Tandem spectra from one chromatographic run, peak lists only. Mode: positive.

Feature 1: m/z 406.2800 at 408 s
         m/z    INTENSITY
    123.0805           45
    140.1436           91
    209.1180           49
    220.1076           81
    221.1168           43
    239.1966           72
    304.1655          686
    304.1998           64
    322.1758          475
    358.2494           83
    360.1235          349
    360.2280          454
    361.1272          784
    361.2318          523
    370.2491          119
    376.2589           75
    378.3338         1000
    388.2580          164

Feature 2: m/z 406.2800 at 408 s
         m/z    INTENSITY
    304.2576          808
    306.3774           68
    322.3548           48
    343.3855          116
    360.2973          534
    361.2620          770
    370.3893          188
    378.4469         1000
    388.3832          642
    389.3987          200

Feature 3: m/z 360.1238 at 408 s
         m/z    INTENSITY
    259.1443           13
    276.0664          140
    276.1702           40
    277.0505          107
    277.1546           53
    286.0507           28
    286.1547           36
    318.2177           26
    324.1455            8
    342.1140           10
    342.2176           87
    360.1241         1000

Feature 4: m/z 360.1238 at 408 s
         m/z    INTENSITY
    157.1644           45
    276.2519          132
    277.1942          322
    286.2239           66
    297.3505          144
    315.3171           67
    316.3245           85
    318.3206           43
    341.2953          101
    342.3414         1000
    343.3333          240

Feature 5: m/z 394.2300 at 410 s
         m/z    INTENSITY
    308.3057          115
    318.3023         1000
    348.3610          164
    349.3321          379
    376.3568          179

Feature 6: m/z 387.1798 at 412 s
         m/z    INTENSITY
    105.1153         1000
    119.1014           70
    127.1041          160
    145.0469           46
    233.1382           54
    245.2329           59
    263.1686          205
    265.2218          132
    281.2300          601
    369.3728          105
    370.2975           43

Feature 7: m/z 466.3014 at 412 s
         m/z    INTENSITY
    336.3545           46
    350.3832           54
    351.3196           86
    352.4317           45
    353.3861          147
    379.3942           62
    385.3557           96
    389.3872           86
    403.4980          146
    405.4981           58
    408.4027         1000
    409.4892          103
    419.4318          819
    420.4303          336
    421.4246          622
    448.4386          780
    449.4622          331

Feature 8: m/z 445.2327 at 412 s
         m/z    INTENSITY
    239.2384          148
    253.2047          164
    295.3582          529
    315.3692           67
    341.2820           67
    357.4298          274
    361.4283          113
    371.4489           88
    376.4096          670
    385.4619          168
    387.4207           95
    399.6593           85
    411.4448           70
    413.4221          216
    426.6622          143
    427.4977          657
    428.4390          221
    429.3189         1000

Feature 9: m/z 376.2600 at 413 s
         m/z    INTENSITY
     97.1357           69
    112.9994           66
    191.2003           64
    205.1950           73
    209.1862          519
    277.3312          424
    293.3491           79
    295.2481          130
    302.3564          100
    312.7474           77
    313.3818          296
    318.3858           66
    325.3783           69
    331.3525          173
    341.3244          104
    346.4024          130
    358.3191         1000
    359.2979          354

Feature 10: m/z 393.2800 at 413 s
         m/z    INTENSITY
    293.2749           99
    323.2998           76
    348.2974         1000
    349.0544           54
    375.3530          141
    376.3510          125

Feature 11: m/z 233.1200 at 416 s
         m/z    INTENSITY
    111.0442           33
    135.0804           28
    149.0597           68
    159.0805           52
    173.0961           34
    187.0750           22
    187.1117          136
    191.1066           22
    205.0859           28
    205.1223           50
    215.1066          514
    215.1443           33
    233.1172         1000

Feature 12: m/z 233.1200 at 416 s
         m/z    INTENSITY
    111.0497          158
    135.1429           55
    149.1454           83
    173.0972           92
    175.2227          116
    177.1534           70
    187.2175          216
    189.2219           58
    205.2220          201
    215.2227         1000
    216.2676           52

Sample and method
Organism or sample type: Homo sapiens
Mass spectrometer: LTQ Orbitrap Velos
Sample: method: lipidomics LC-MS/MS positive mode, HSS T3 column, LTQ Orbitrap Velos; time: 24 h; treatment: mock infection; material: primary human airway epithelial cells
Title: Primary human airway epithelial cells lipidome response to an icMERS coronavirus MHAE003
